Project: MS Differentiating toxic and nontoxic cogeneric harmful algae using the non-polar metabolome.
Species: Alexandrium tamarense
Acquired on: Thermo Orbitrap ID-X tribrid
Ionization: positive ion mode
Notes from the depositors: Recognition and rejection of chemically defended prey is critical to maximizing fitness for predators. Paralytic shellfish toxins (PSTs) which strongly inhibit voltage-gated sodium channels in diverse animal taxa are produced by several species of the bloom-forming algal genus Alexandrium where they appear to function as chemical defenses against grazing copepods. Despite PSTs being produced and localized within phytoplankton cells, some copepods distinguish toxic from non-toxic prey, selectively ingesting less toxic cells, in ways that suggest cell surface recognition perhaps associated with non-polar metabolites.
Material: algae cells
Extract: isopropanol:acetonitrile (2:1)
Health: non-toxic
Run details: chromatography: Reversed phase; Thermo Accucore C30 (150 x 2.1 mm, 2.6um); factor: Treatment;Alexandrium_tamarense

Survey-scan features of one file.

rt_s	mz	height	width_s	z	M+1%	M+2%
486	1576.369	1.0e6	3	-	-	-
486	1524.337	7.1e5	2	1	102	-
486	1519.382	6.6e5	3	1	113	58
486	850.786	5.7e5	4	1	60	-
486	810.755	4.2e5	3	1	40	-
486	549.488	3.8e5	4	-	-	-
486	867.666	3.7e5	3	1	68	-
486	1030.880	2.9e5	4	-	-	-
486	480.396	2.8e5	5	-	-	-
487	523.472	4.6e5	7	1	47	-
487	815.653	4.5e5	4	1	61	-
487	1602.381	2.9e5	4	1	65	-
487	1482.272	1.2e6	3	1	129	58
487	1456.257	1.2e6	3	1	92	54
488	1451.301	2.5e6	3	1	94	51
488	1477.317	2.3e6	3	1	113	59
488	1597.427	3.3e5	4	1	137	-
488	729.645	4.1e5	6	-	-	-
489	741.654	1.3e6	4	1	60	-
489	1091.908	1.3e6	5	1	53	-
489	1090.904	1.2e6	5	-	-	-
489	413.308	5.0e5	4	-	-	-
489	708.592	4.4e5	7	-	-	-
489	1068.896	3.6e5	5	-	-	-
489	893.682	3.0e5	3	-	-	-
489	742.674	1.9e6	6	1	49	-
489	1074.849	1.2e6	5	1	89	36
489	1579.364	4.9e5	5	-	-	-
489	1404.150	4.4e5	6	1	82	-
489	873.765	4.2e5	3	-	-	-
489	773.570	4.2e5	4	1	72	-
489	1650.463	3.4e5	4	-	-	-
489	1087.873	3.3e5	4	-	-	-
490	726.643	2.1e6	4	1	40	73
490	1529.348	1.7e6	4	1	119	41
490	714.643	8.0e5	4	1	59	-
490	173.449	6.4e5	6	-	-	-
490	1623.444	5.5e5	5	1	89	83
490	1660.499	4.2e5	3	-	-	-
490	1553.349	3.9e5	4	1	147	-
490	1132.927	3.7e5	3	-	-	-
490	705.931	3.0e5	4	-	-	-
490	1851.297	3.0e5	5	-	-	-
490	753.654	3.0e5	4	-	-	-
491	1508.288	2.4e6	5	1	123	67
491	173.448	1.2e6	3	-	-	-
491	848.771	9.3e5	5	1	54	-
491	1661.500	7.5e5	3	-	-	-
491	1663.499	6.7e5	3	1	64	-
491	722.560	5.1e5	7	-	-	-
491	876.802	4.2e5	5	-	-	-
491	1118.911	4.2e5	5	-	-	-
491	1732.430	3.4e5	4	-	-	-
492	1821.496	3.0e5	4	-	-	-
492	226.952	2.9e5	3	-	-	-
492	721.557	1.1e6	7	-	-	-
492	1095.860	8.3e5	7	1	61	-
492	1627.056	7.4e5	3	1	120	56
492	1584.097	7.1e5	2	1	77	74
492	1088.885	6.8e5	6	-	-	-
492	1823.496	5.2e5	4	-	-	-
492	1114.901	5.0e5	5	1	80	-
492	827.701	5.0e5	7	-	-	-
492	1053.788	4.8e5	6	1	80	-
492	1214.932	3.3e5	8	-	-	-
493	1795.485	2.1e6	5	1	129	-
493	1202.911	3.0e5	3	-	-	-
493	1560.319	6.5e5	3	1	102	62
493	1555.364	6.4e5	4	1	118	64
493	1191.936	6.3e5	6	-	-	-
494	1534.304	1.0e6	3	1	93	43
494	1190.932	5.1e5	11	-	-	-
494	1822.497	4.6e5	4	-	-	-
494	1824.496	4.4e5	4	1	82	64
494	1611.338	3.7e5	3	-	-	-
494	1605.380	3.3e5	3	-	-	-
494	877.726	2.9e6	6	1	63	18
494	1794.485	1.1e6	5	-	-	-
494	1707.450	9.3e5	4	1	54	-
494	1606.383	6.1e5	3	-	-	-
494	1580.368	4.1e5	10	1	83	-
494	972.802	3.7e5	6	1	88	-
494	464.373	3.0e5	4	-	-	-
495	900.802	1.2e6	4	1	64	-
495	904.775	9.9e5	4	1	63	-
495	1646.277	5.4e5	4	1	76	90
495	950.817	1.4e6	6	1	67	-
495	1756.462	1.2e6	5	1	124	76
495	867.684	6.4e5	7	1	47	-
495	928.833	6.3e5	4	-	-	-
495	964.832	4.4e5	3	-	-	-
496	1701.491	1.9e6	4	1	116	96
496	902.817	1.8e6	4	1	72	-
496	1680.431	1.5e6	4	1	92	72
496	926.798	1.1e6	5	-	-	-
496	888.802	1.1e6	4	1	61	-
496	1827.538	8.3e5	4	1	115	65
496	1706.447	7.7e5	3	-	-	-
496	887.782	7.2e5	3	-	-	-
496	1833.497	4.8e5	6	-	-	-
496	856.776	3.8e5	3	-	-	-
496	943.715	3.7e5	7	1	82	-
497	874.786	2.6e6	4	-	-	-
497	875.790	2.4e6	5	1	31	-
497	1730.446	2.1e6	5	1	127	73
497	1806.477	7.6e5	4	1	118	76
497	978.849	7.3e5	4	1	79	-
497	919.698	5.4e5	6	1	75	-
497	623.504	5.2e5	3	-	-	-
497	1649.458	3.3e5	3	1	101	-
497	829.727	3.0e5	5	-	-	-
497	551.503	8.8e5	3	-	-	-
497	1140.917	7.2e5	6	1	99	-
497	573.488	7.2e5	5	1	56	-
497	808.739	6.8e5	7	1	42	-
497	1089.888	5.0e5	8	-	-	-
497	910.786	4.3e5	6	1	55	-
498	952.833	2.0e6	4	1	53	-
498	1780.462	1.4e6	4	1	119	63
498	969.713	5.2e5	5	1	61	-
498	937.796	4.4e5	3	1	58	-
498	1167.936	3.3e5	7	-	-	-
498	811.716	3.1e5	5	-	-	-
498	870.755	1.9e6	5	1	75	-
498	925.805	1.8e6	4	1	53	-
498	1216.948	4.9e5	7	-	-	-
498	782.724	4.3e5	6	1	72	-
498	854.720	3.5e5	7	-	-	-
499	1152.895	1.9e6	3	1	64	30
499	917.700	8.4e5	5	1	65	-
499	938.817	7.4e5	6	1	70	-
499	1050.849	6.6e5	2	1	48	-
499	1001.836	3.7e5	2	-	-	-
499	1599.116	3.4e5	4	-	-	-
500	1898.514	4.6e5	4	1	48	-
500	1000.832	3.0e5	3	-	-	-
501	1868.503	8.0e5	4	1	164	-
501	279.159	6.6e5	16	-	-	-
501	1192.948	6.5e5	8	1	84	41
501	834.755	6.3e5	6	1	62	-
501	998.817	5.1e5	4	1	59	-
502	1032.895	7.8e5	4	1	74	25
502	979.772	5.8e5	4	1	68	25
502	1044.896	3.5e5	4	1	69	33
502	953.757	1.8e6	4	1	72	30
502	1018.880	1.0e6	4	1	80	31
502	1142.932	4.5e5	7	1	79	-
503	413.266	1.7e6	7	1	27	3
503	301.141	6.4e5	7	-	-	-
503	393.298	3.9e5	6	1	23	-
504	994.880	4.4e5	4	1	80	31
504	226.951	3.8e5	7	-	-	-
504	1096.860	2.9e5	12	1	32	-
505	929.757	7.7e5	3	1	73	22
505	968.864	6.5e5	3	1	75	28
505	1005.788	5.6e5	3	1	64	28
505	732.600	3.8e5	4	1	50	-
505	1008.896	3.5e5	3	1	73	34
505	1070.911	3.2e5	3	1	59	-
505	877.726	1.2e6	3	1	57	21
505	903.741	9.6e5	4	1	66	26
505	942.849	8.1e5	3	1	62	-
505	956.864	5.8e5	4	1	79	-
505	982.880	5.1e5	4	1	65	24
506	808.697	4.2e5	5	1	62	-
506	1145.872	3.1e5	10	1	63	-
507	859.715	3.6e5	5	1	53	-
507	875.781	3.5e5	4	-	-	-
508	876.802	5.4e5	3	-	-	-
508	1217.987	4.0e5	6	-	-	-
508	804.744	3.8e5	4	1	72	-
508	924.838	2.9e5	4	-	-	-
508	864.802	9.1e5	4	1	64	-
508	843.684	7.8e5	6	1	58	14
508	549.488	5.7e5	4	1	54	-
508	860.770	4.9e5	7	1	79	-
509	974.817	1.7e6	5	1	62	31
509	878.817	1.5e6	4	1	71	-
509	1090.901	1.4e6	10	1	72	23
509	523.472	1.0e6	4	1	30	-
509	826.767	9.2e5	4	-	-	-
509	577.519	8.0e5	3	1	19	-
509	895.698	7.6e5	5	1	59	-
509	173.449	5.2e5	4	-	-	-
509	1024.833	5.2e5	4	1	76	-
509	910.786	4.6e5	4	1	68	-
509	1213.031	4.4e5	4	1	80	-
509	963.685	3.2e5	4	1	68	-
509	1606.416	2.2e6	4	1	111	72
509	1942.523	8.6e5	3	1	175	-
509	1612.129	5.1e5	4	1	125	81
509	1095.856	4.5e5	9	-	-	-
509	173.448	4.2e5	6	-	-	-
509	1280.958	4.0e5	3	1	75	-
509	1970.535	3.8e5	3	1	135	-
509	1218.991	3.6e5	6	1	58	-
510	1140.917	8.9e5	9	1	100	-
510	830.719	5.6e5	6	-	-	-
510	1575.445	4.4e5	4	1	108	74
510	1661.457	3.3e5	6	-	-	-
